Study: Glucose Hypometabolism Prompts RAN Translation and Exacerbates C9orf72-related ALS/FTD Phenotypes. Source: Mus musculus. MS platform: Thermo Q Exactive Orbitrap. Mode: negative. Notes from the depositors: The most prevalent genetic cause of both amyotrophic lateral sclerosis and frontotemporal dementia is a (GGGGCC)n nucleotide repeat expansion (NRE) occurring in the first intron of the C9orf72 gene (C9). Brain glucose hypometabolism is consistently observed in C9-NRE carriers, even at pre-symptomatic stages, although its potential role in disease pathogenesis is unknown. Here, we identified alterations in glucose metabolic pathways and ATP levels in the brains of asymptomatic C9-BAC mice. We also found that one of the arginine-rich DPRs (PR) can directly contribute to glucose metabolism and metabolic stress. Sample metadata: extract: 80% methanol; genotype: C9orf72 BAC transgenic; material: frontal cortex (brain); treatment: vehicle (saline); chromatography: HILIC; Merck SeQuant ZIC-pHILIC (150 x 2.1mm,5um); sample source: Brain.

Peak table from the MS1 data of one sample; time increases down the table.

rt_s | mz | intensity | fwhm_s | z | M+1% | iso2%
599 | 398.094 | 4.2e4 | 5 | - | - | -
599 | 236.065 | 3.5e4 | 9 | - | - | -
599 | 336.898 | 3.4e4 | 15 | - | - | -
599 | 171.020 | 3.4e4 | 24 | - | - | -
599 | 128.046 | 3.3e4 | 34 | - | - | -
599 | 218.006 | 2.8e4 | 17 | - | - | -
599 | 288.909 | 2.7e4 | 10 | - | - | -
599 | 234.047 | 2.6e4 | 7 | - | - | -
599 | 199.170 | 2.6e4 | 19 | - | - | -
600 | 108.012 | 1.4e5 | 11 | - | - | -
600 | 161.009 | 1.4e5 | 22 | - | - | -
600 | 419.008 | 1.4e5 | 9 | - | - | -
600 | 232.924 | 1.4e5 | 13 | - | - | -
600 | 173.957 | 1.3e5 | 17 | - | - | -
600 | 174.954 | 1.1e5 | 17 | - | - | -
600 | 154.947 | 9.1e4 | 17 | - | - | -
600 | 496.985 | 8.2e4 | 9 | - | - | -
600 | 364.984 | 8.0e4 | 12 | - | - | -
600 | 381.031 | 7.7e4 | 12 | - | - | -
600 | 125.900 | 7.2e4 | 16 | - | - | -
600 | 281.977 | 7.2e4 | 9 | - | - | -
600 | 442.962 | 6.0e4 | 11 | - | - | -
600 | 272.883 | 5.9e4 | 12 | - | - | -
600 | 300.039 | 4.5e4 | 24 | - | - | -
600 | 292.945 | 3.7e4 | 9 | - | - | -
600 | 243.062 | 3.7e4 | 12 | - | - | -
600 | 87.020 | 3.6e4 | 27 | - | - | -
600 | 310.902 | 3.2e4 | 10 | - | - | -
600 | 139.007 | 3.2e4 | 25 | - | - | -
600 | 261.063 | 3.0e4 | 5 | - | - | -
600 | 257.176 | 2.9e4 | 36 | - | - | -
600 | 406.902 | 2.8e4 | 25 | - | - | -
600 | 276.931 | 2.8e4 | 12 | - | - | -
600 | 328.963 | 2.6e4 | 10 | - | - | -
600 | 138.056 | 2.3e4 | 25 | - | - | -
600 | 119.069 | 2.1e4 | 16 | - | - | -
601 | 208.934 | 2.6e5 | 18 | - | - | -
601 | 194.905 | 1.9e5 | 16 | - | - | -
601 | 437.070 | 1.7e5 | 9 | 1 | 17 | -
601 | 383.046 | 1.7e5 | 17 | 1 | 13 | -
601 | 182.997 | 1.5e5 | 19 | - | - | -
601 | 401.057 | 7.3e4 | 16 | - | - | -
601 | 120.012 | 7.0e4 | 22 | - | - | -
601 | 174.992 | 5.9e4 | 28 | - | - | -
601 | 376.136 | 5.9e4 | 12 | - | - | -
601 | 320.092 | 5.9e4 | 10 | - | - | -
601 | 167.013 | 4.7e4 | 9 | - | - | -
601 | 365.036 | 4.7e4 | 19 | - | - | -
601 | 382.996 | 4.5e4 | 10 | - | - | -
601 | 440.946 | 4.0e4 | 7 | - | - | -
601 | 435.054 | 3.5e4 | 6 | - | - | -
603 | 390.981 | 6.9e4 | 18 | - | - | -
603 | 147.946 | 6.5e4 | 89 | - | - | -
603 | 226.039 | 5.3e4 | 9 | - | - | -
603 | 320.062 | 3.9e4 | 23 | - | - | -
603 | 116.928 | 3.9e4 | 22 | - | - | -
603 | 195.906 | 2.9e4 | 16 | - | - | -
603 | 256.991 | 2.4e4 | 17 | - | - | -
604 | 210.931 | 1.2e5 | 18 | - | - | -
604 | 397.004 | 7.4e4 | 6 | - | - | -
604 | 325.125 | 4.7e4 | 6 | - | - | -
604 | 345.023 | 4.2e4 | 6 | - | - | -
604 | 341.108 | 3.7e4 | 11 | - | - | -
604 | 112.015 | 3.6e4 | 37 | - | - | -
604 | 209.934 | 3.6e4 | 15 | - | - | -
604 | 207.029 | 2.8e4 | 30 | - | - | -
604 | 116.972 | 2.5e4 | 10 | - | - | -
605 | 375.949 | 2.7e5 | 6 | 1 | 14 | -
605 | 313.112 | 2.3e5 | 7 | - | - | -
605 | 149.045 | 1.3e5 | 8 | - | - | -
605 | 245.114 | 9.4e4 | 11 | - | - | -
605 | 439.054 | 7.4e4 | 5 | - | - | -
605 | 460.109 | 6.9e4 | 5 | - | - | -
605 | 218.078 | 5.7e4 | 11 | - | - | -
605 | 202.072 | 4.8e4 | 7 | - | - | -
605 | 357.067 | 4.3e4 | 5 | - | - | -
605 | 134.865 | 4.0e4 | 24 | - | - | -
605 | 173.045 | 3.7e4 | 37 | - | - | -
605 | 300.131 | 3.7e4 | 7 | - | - | -
605 | 245.086 | 3.1e4 | 6 | - | - | -
605 | 487.177 | 2.3e4 | 7 | - | - | -
605 | 119.001 | 2.3e4 | 30 | - | - | -
605 | 371.974 | 2.2e4 | 6 | - | - | -
605 | 138.987 | 2.0e4 | 12 | - | - | -
606 | 466.123 | 1.6e5 | 8 | - | - | -
606 | 298.971 | 1.6e5 | 7 | - | - | -
606 | 299.969 | 1.5e5 | 7 | - | - | -
606 | 152.996 | 1.1e5 | 10 | - | - | -
606 | 418.000 | 9.1e4 | 5 | - | - | -
606 | 125.900 | 8.4e4 | 8 | - | - | -
606 | 306.076 | 6.2e4 | 25 | - | - | -
606 | 140.071 | 6.0e4 | 30 | - | - | -
606 | 401.130 | 5.6e4 | 8 | - | - | -
606 | 179.014 | 4.8e4 | 35 | - | - | -
606 | 88.988 | 4.2e4 | 10 | - | - | -
606 | 101.061 | 3.9e4 | 82 | - | - | -
606 | 243.038 | 3.7e4 | 11 | - | - | -
606 | 128.071 | 3.0e4 | 17 | - | - | -
606 | 419.956 | 3.0e4 | 6 | - | - | -
606 | 175.061 | 2.9e4 | 10 | - | - | -
606 | 165.030 | 2.7e4 | 7 | - | - | -
606 | 109.029 | 2.6e4 | 27 | - | - | -
606 | 133.052 | 2.6e4 | 13 | - | - | -
606 | 88.012 | 2.2e4 | 19 | - | - | -
608 | 123.971 | 2.5e5 | 5 | - | - | -
608 | 365.135 | 1.2e5 | 13 | 1 | 26 | -
608 | 191.056 | 9.8e4 | 19 | - | - | -
608 | 174.088 | 9.4e4 | 11 | - | - | -
608 | 279.076 | 8.8e4 | 7 | - | - | -
608 | 336.105 | 8.7e4 | 8 | - | - | -
608 | 401.945 | 8.6e4 | 7 | - | - | -
608 | 543.015 | 6.3e4 | 5 | - | - | -
608 | 257.078 | 5.6e4 | 11 | - | - | -
608 | 396.018 | 5.4e4 | 8 | - | - | -
608 | 182.032 | 4.6e4 | 5 | - | - | -
608 | 149.945 | 4.6e4 | 16 | - | - | -
608 | 115.076 | 4.0e4 | 34 | - | - | -
609 | 211.001 | 2.2e5 | 12 | - | - | -
609 | 372.970 | 1.0e5 | 15 | - | - | -
609 | 157.006 | 7.2e4 | 17 | - | - | -
609 | 279.052 | 3.7e4 | 6 | - | - | -
609 | 318.038 | 3.5e4 | 5 | - | - | -
609 | 126.056 | 3.3e4 | 23 | - | - | -
610 | 294.993 | 2.9e5 | 27 | - | - | -
610 | 122.025 | 1.9e5 | 21 | - | - | -
610 | 72.993 | 9.6e4 | 84 | - | - | -
610 | 156.005 | 8.3e4 | 119 | - | - | -
610 | 239.140 | 6.1e4 | 13 | - | - | -
610 | 269.014 | 4.3e4 | 23 | - | - | -
610 | 490.149 | 3.8e4 | 5 | - | - | -
611 | 109.041 | 2.9e5 | 18 | - | - | -
611 | 125.035 | 2.6e5 | 15 | - | - | -
611 | 125.900 | 1.0e5 | 14 | - | - | -
611 | 307.067 | 9.6e4 | 9 | - | - | -
611 | 293.997 | 6.9e4 | 27 | - | - | -
611 | 181.038 | 6.7e4 | 11 | - | - | -
611 | 896.076 | 5.5e4 | 11 | - | - | -
611 | 308.032 | 4.5e4 | 12 | - | - | -
612 | 170.997 | 2.9e5 | 37 | - | - | -
612 | 521.032 | 1.7e5 | 25 | - | - | -
612 | 124.197 | 1.5e5 | 8 | - | - | -
612 | 646.047 | 1.0e5 | 9 | - | - | -
612 | 101.072 | 9.7e4 | 7 | - | - | -
612 | 118.918 | 8.5e4 | 9 | - | - | -
612 | 106.980 | 8.2e4 | 6 | - | - | -
612 | 145.302 | 7.4e4 | 7 | - | - | -
612 | 93.972 | 6.3e4 | 6 | - | - | -
612 | 300.019 | 5.9e4 | 24 | - | - | -
612 | 188.056 | 5.8e4 | 14 | - | - | -
612 | 874.594 | 3.2e4 | 12 | - | - | -
613 | 163.024 | 3.3e5 | 13 | - | - | -
613 | 103.003 | 7.5e4 | 14 | - | - | -
613 | 125.965 | 3.4e4 | 9 | - | - | -
615 | 145.054 | 2.9e5 | 12 | - | - | -
615 | 136.991 | 1.5e5 | 115 | - | - | -
615 | 205.071 | 1.3e5 | 14 | - | - | -
615 | 125.998 | 1.0e5 | 12 | - | - | -
615 | 103.053 | 1.0e5 | 9 | - | - | -
615 | 128.007 | 9.4e4 | 11 | - | - | -
615 | 151.040 | 7.7e4 | 9 | - | - | -
615 | 771.062 | 7.4e4 | 22 | - | - | -
615 | 253.013 | 6.2e4 | 9 | - | - | -
615 | 97.040 | 2.1e4 | 20 | - | - | -
616 | 145.109 | 3.1e5 | 13 | - | - | -
616 | 250.020 | 2.5e5 | 12 | - | - | -
617 | 84.045 | 3.1e5 | 13 | - | - | -
617 | 999.108 | 1.6e5 | 9 | - | - | -
617 | 811.586 | 9.4e4 | 8 | 1 | 72 | -
617 | 286.978 | 9.3e4 | 9 | - | - | -
617 | 376.032 | 9.1e4 | 4 | - | - | -
617 | 936.601 | 7.8e4 | 11 | 1 | 94 | -
617 | 503.043 | 6.1e4 | 5 | - | - | -
617 | 131.090 | 4.6e4 | 11 | - | - | -
618 | 403.555 | 2.7e5 | 18 | - | - | -
618 | 335.095 | 8.2e4 | 12 | - | - | -
618 | 127.003 | 6.5e4 | 12 | - | - | -
618 | 102.029 | 5.9e4 | 13 | - | - | -
618 | 129.032 | 5.7e4 | 14 | - | - | -
619 | 124.197 | 1.9e5 | 7 | - | - | -
619 | 102.052 | 1.2e5 | 11 | - | - | -
619 | 106.981 | 9.5e4 | 6 | - | - | -
619 | 141.030 | 5.9e4 | 28 | - | - | -
619 | 128.030 | 5.8e4 | 25 | - | - | -
620 | 123.818 | 2.1e5 | 13 | - | - | -
620 | 290.088 | 1.0e5 | 13 | - | - | -
620 | 140.035 | 8.6e4 | 96 | - | - | -
620 | 81.953 | 5.4e4 | 12 | - | - | -
620 | 221.984 | 5.1e4 | 15 | - | - | -
620 | 664.115 | 5.0e4 | 7 | - | - | -
620 | 122.033 | 3.8e4 | 31 | - | - | -
622 | 123.020 | 1.4e5 | 42 | - | - | -
622 | 254.033 | 1.1e5 | 16 | - | - | -
622 | 164.000 | 7.9e4 | 23 | - | - | -
622 | 382.074 | 7.2e4 | 9 | - | - | -
622 | 127.897 | 5.4e4 | 36 | - | - | -
622 | 199.170 | 3.7e4 | 9 | - | - | -
623 | 116.934 | 8.2e4 | 28 | - | - | -
623 | 697.094 | 7.2e4 | 12 | - | - | -
623 | 683.143 | 3.7e4 | 6 | - | - | -
623 | 346.055 | 3.7e4 | 11 | - | - | -
623 | 115.015 | 3.4e4 | 16 | - | - | -
623 | 245.114 | 3.3e4 | 12 | - | - | -
623 | 266.019 | 2.1e4 | 6 | - | - | -
624 | 199.001 | 1.3e5 | 11 | - | - | -
624 | 168.043 | 7.6e4 | 10 | - | - | -
624 | 173.082 | 7.4e4 | 13 | - | - | -
624 | 147.946 | 6.4e4 | 20 | - | - | -
624 | 324.016 | 5.3e4 | 8 | - | - | -
624 | 202.072 | 3.9e4 | 6 | - | - | -
624 | 300.028 | 2.6e4 | 8 | - | - | -
625 | 166.975 | 8.0e4 | 11 | - | - | -
625 | 305.081 | 6.8e4 | 10 | - | - | -
625 | 334.045 | 4.7e4 | 14 | - | - | -
625 | 163.040 | 4.5e4 | 38 | - | - | -
625 | 257.176 | 3.3e4 | 7 | - | - | -
625 | 180.066 | 3.0e4 | 13 | - | - | -
625 | 224.056 | 2.6e4 | 7 | - | - | -
626 | 156.998 | 1.2e5 | 142 | - | - | -
626 | 490.049 | 5.2e4 | 8 | - | - | -
626 | 401.946 | 4.4e4 | 10 | - | - | -
626 | 122.976 | 4.1e4 | 18 | - | - | -
626 | 412.072 | 3.5e4 | 10 | - | - | -
626 | 171.020 | 3.2e4 | 22 | - | - | -
626 | 139.051 | 2.6e4 | 6 | - | - | -
628 | 314.018 | 2.6e5 | 19 | - | - | -
628 | 263.070 | 1.8e5 | 11 | - | - | -
628 | 372.970 | 1.6e5 | 28 | - | - | -
628 | 315.050 | 1.5e5 | 13 | - | - | -
628 | 364.092 | 1.2e5 | 16 | - | - | -
628 | 432.129 | 9.1e4 | 13 | - | - | -
628 | 88.988 | 6.8e4 | 27 | - | - | -
628 | 166.029 | 5.9e4 | 11 | - | - | -
628 | 500.125 | 5.1e4 | 11 | - | - | -
628 | 220.082 | 3.8e4 | 12 | - | - | -
628 | 215.993 | 3.7e4 | 16 | - | - | -
628 | 215.056 | 3.7e4 | 8 | - | - | -
628 | 112.015 | 3.5e4 | 37 | - | - | -
628 | 127.996 | 2.3e4 | 19 | - | - | -
629 | 201.025 | 1.2e5 | 60 | - | - | -
629 | 264.108 | 1.0e5 | 11 | - | - | -
629 | 239.140 | 4.3e4 | 31 | - | - | -
629 | 256.060 | 3.7e4 | 7 | - | - | -
629 | 377.946 | 3.6e4 | 11 | - | - | -
629 | 196.028 | 3.4e4 | 19 | - | - | -
629 | 388.085 | 3.3e4 | 6 | - | - | -
629 | 140.046 | 3.1e4 | 48 | - | - | -
629 | 157.062 | 3.0e4 | 18 | - | - | -
629 | 169.062 | 2.6e4 | 17 | - | - | -
629 | 126.056 | 2.5e4 | 13 | - | - | -
630 | 298.971 | 2.0e5 | 15 | 1 | 17 | -
630 | 156.001 | 1.7e5 | 146 | - | - | -
630 | 194.906 | 1.1e5 | 21 | - | - | -
630 | 133.014 | 8.9e4 | 78 | - | - | -
630 | 378.097 | 8.7e4 | 10 | - | - | -
630 | 169.098 | 5.0e4 | 32 | - | - | -
630 | 157.006 | 4.4e4 | 36 | - | - | -
630 | 175.061 | 3.6e4 | 22 | - | - | -
630 | 201.077 | 3.5e4 | 13 | - | - | -
630 | 543.015 | 3.2e4 | 6 | - | - | -
630 | 188.067 | 2.6e4 | 8 | - | - | -
631 | 323.073 | 2.6e5 | 10 | 1 | 16 | -
631 | 540.053 | 2.5e5 | 11 | 1 | 18 | -
631 | 299.969 | 1.9e5 | 17 | - | - | -
631 | 270.101 | 1.9e5 | 26 | - | - | -
631 | 305.062 | 1.8e5 | 10 | - | - | -
631 | 466.123 | 1.7e5 | 17 | - | - | -
631 | 787.116 | 1.6e5 | 11 | 1 | 24 | -
631 | 253.031 | 1.1e5 | 16 | - | - | -
631 | 116.046 | 8.5e4 | 10 | - | - | -
631 | 187.061 | 7.3e4 | 28 | - | - | -
631 | 95.025 | 5.9e4 | 18 | - | - | -
631 | 248.041 | 5.1e4 | 8 | - | - | -
631 | 143.046 | 4.7e4 | 27 | - | - | -
631 | 151.026 | 4.5e4 | 28 | - | - | -
631 | 73.570 | 4.3e4 | 7 | - | - | -
631 | 119.025 | 3.6e4 | 138 | - | - | -
631 | 281.015 | 3.4e4 | 10 | - | - | -
631 | 132.043 | 3.3e4 | 7 | - | - | -
631 | 248.059 | 3.1e4 | 11 | - | - | -
631 | 138.031 | 3.0e4 | 19 | - | - | -
631 | 124.991 | 2.8e4 | 8 | - | - | -
631 | 73.569 | 2.6e4 | 7 | - | - | -
631 | 152.071 | 2.2e4 | 8 | - | - | -
632 | 375.949 | 2.0e5 | 15 | 1 | 20 | -
632 | 171.066 | 9.8e4 | 36 | - | - | -
632 | 431.091 | 5.1e4 | 16 | - | - | -
632 | 256.991 | 4.1e4 | 32 | - | - | -
632 | 372.095 | 4.0e4 | 8 | - | - | -
632 | 155.035 | 3.9e4 | 29 | - | - | -
632 | 108.045 | 3.4e4 | 43 | - | - | -
632 | 589.092 | 3.3e4 | 5 | - | - | -
632 | 356.113 | 3.3e4 | 8 | - | - | -
632 | 128.039 | 3.2e4 | 16 | - | - | -
632 | 242.034 | 3.2e4 | 6 | - | - | -
632 | 149.944 | 3.0e4 | 17 | - | - | -
632 | 236.953 | 2.9e4 | 11 | - | - | -
632 | 611.073 | 2.6e4 | 5 | - | - | -
632 | 136.033 | 2.3e4 | 17 | - | - | -
632 | 180.030 | 2.0e4 | 13 | - | - | -
634 | 256.049 | 2.1e5 | 24 | - | - | -
634 | 305.011 | 1.4e5 | 10 | - | - | -
634 | 226.096 | 7.5e4 | 11 | - | - | -
634 | 237.124 | 7.4e4 | 30 | - | - | -
634 | 173.957 | 6.7e4 | 16 | - | - | -
634 | 174.954 | 5.1e4 | 16 | - | - | -
634 | 189.077 | 4.6e4 | 27 | - | - | -
634 | 327.057 | 4.0e4 | 13 | - | - | -
634 | 286.050 | 3.8e4 | 6 | - | - | -
634 | 266.052 | 3.6e4 | 6 | - | - | -
634 | 152.002 | 2.8e4 | 17 | - | - | -
634 | 138.056 | 2.5e4 | 15 | - | - | -
635 | 235.953 | 2.6e5 | 16 | - | - | -
635 | 206.030 | 2.4e5 | 34 | - | - | -
635 | 231.098 | 2.0e5 | 19 | - | - | -
635 | 232.979 | 1.9e5 | 18 | - | - | -
635 | 361.045 | 1.7e5 | 12 | - | - | -
635 | 319.026 | 1.4e5 | 16 | - | - | -
635 | 140.071 | 1.0e5 | 31 | - | - | -
635 | 184.061 | 9.8e4 | 34 | - | - | -
635 | 417.126 | 9.1e4 | 10 | - | - | -
635 | 124.044 | 8.1e4 | 7 | - | - | -
635 | 341.108 | 7.1e4 | 29 | - | - | -
635 | 451.206 | 6.8e4 | 8 | - | - | -
635 | 144.006 | 5.9e4 | 21 | - | - | -
635 | 313.931 | 5.8e4 | 15 | - | - | -
635 | 218.030 | 4.2e4 | 21 | - | - | -
635 | 347.025 | 4.2e4 | 13 | - | - | -
635 | 307.102 | 3.7e4 | 8 | - | - | -
635 | 523.154 | 3.7e4 | 7 | - | - | -
635 | 322.089 | 3.3e4 | 8 | - | - | -
635 | 467.126 | 3.1e4 | 16 | - | - | -
635 | 284.267 | 3.0e4 | 23 | - | - | -
635 | 191.010 | 2.9e4 | 7 | - | - | -
635 | 160.061 | 2.5e4 | 17 | - | - | -
635 | 191.028 | 2.1e4 | 7 | - | - | -
636 | 440.155 | 3.1e5 | 9 | 1 | 17 | -
636 | 123.902 | 3.0e5 | 54 | - | - | -
636 | 388.064 | 1.1e5 | 9 | - | - | -
636 | 125.900 | 9.3e4 | 22 | - | - | -
636 | 377.002 | 8.3e4 | 12 | - | - | -
636 | 365.036 | 7.6e4 | 15 | - | - | -
636 | 110.976 | 5.6e4 | 11 | - | - | -
636 | 401.130 | 5.5e4 | 24 | - | - | -
636 | 154.947 | 4.9e4 | 17 | - | - | -
636 | 405.091 | 4.8e4 | 6 | - | - | -
636 | 166.054 | 4.7e4 | 19 | - | - | -
636 | 399.064 | 4.2e4 | 9 | - | - | -
636 | 877.157 | 4.0e4 | 7 | - | - | -
636 | 115.076 | 4.0e4 | 24 | - | - | -
636 | 161.056 | 3.5e4 | 13 | - | - | -
636 | 320.062 | 3.2e4 | 10 | - | - | -
636 | 100.040 | 2.8e4 | 24 | - | - | -
636 | 229.071 | 2.7e4 | 15 | - | - | -
636 | 131.023 | 2.6e4 | 10 | - | - | -
636 | 150.056 | 2.4e4 | 19 | - | - | -
636 | 429.151 | 2.3e4 | 6 | - | - | -
636 | 87.045 | 2.2e4 | 12 | - | - | -
636 | 454.133 | 2.1e4 | 5 | - | - | -
637 | 99.006 | 2.2e5 | 23 | - | - | -
637 | 387.078 | 9.0e4 | 7 | - | - | -
637 | 465.990 | 7.5e4 | 10 | - | - | -
637 | 215.046 | 5.3e4 | 10 | - | - | -
637 | 369.016 | 4.5e4 | 9 | - | - | -
637 | 321.047 | 3.2e4 | 11 | - | - | -
637 | 113.061 | 2.8e4 | 25 | - | - | -
637 | 250.057 | 2.7e4 | 10 | - | - | -
637 | 421.157 | 2.7e4 | 12 | - | - | -
637 | 376.005 | 2.4e4 | 9 | - | - | -
639 | 429.104 | 2.5e5 | 10 | 1 | 13 | -
639 | 296.051 | 1.7e5 | 10 | - | - | -
639 | 321.130 | 9.8e4 | 11 | - | - | -
639 | 404.059 | 8.1e4 | 12 | - | - | -
639 | 295.078 | 7.3e4 | 6 | - | - | -
639 | 357.067 | 5.2e4 | 7 | - | - | -
639 | 207.030 | 4.7e4 | 23 | - | - | -
639 | 395.012 | 4.3e4 | 12 | - | - | -
639 | 384.050 | 3.7e4 | 13 | - | - | -
639 | 395.999 | 3.4e4 | 5 | - | - | -
639 | 250.986 | 2.8e4 | 13 | - | - | -
639 | 170.082 | 2.8e4 | 24 | - | - | -
639 | 286.104 | 2.7e4 | 11 | - | - | -
639 | 150.019 | 2.4e4 | 21 | - | - | -
640 | 556.164 | 1.2e5 | 13 | - | - | -
640 | 451.086 | 9.7e4 | 9 | - | - | -
640 | 190.051 | 6.3e4 | 11 | - | - | -
640 | 356.103 | 6.0e4 | 11 | - | - | -
640 | 318.022 | 4.4e4 | 10 | - | - | -
640 | 155.071 | 3.7e4 | 16 | - | - | -
640 | 119.001 | 2.1e4 | 22 | - | - | -
641 | 125.900 | 6.5e4 | 8 | - | - | -
641 | 186.038 | 5.5e4 | 12 | - | - | -
641 | 104.007 | 4.7e4 | 10 | - | - | -
641 | 148.061 | 3.3e4 | 10 | - | - | -
641 | 182.045 | 3.0e4 | 22 | - | - | -
642 | 454.170 | 1.9e5 | 8 | - | - | -
642 | 275.054 | 7.8e4 | 8 | - | - | -
642 | 442.962 | 4.1e4 | 11 | - | - | -
642 | 155.065 | 3.9e4 | 7 | - | - | -
642 | 250.145 | 3.3e4 | 24 | - | - | -
642 | 200.056 | 3.0e4 | 6 | - | - | -
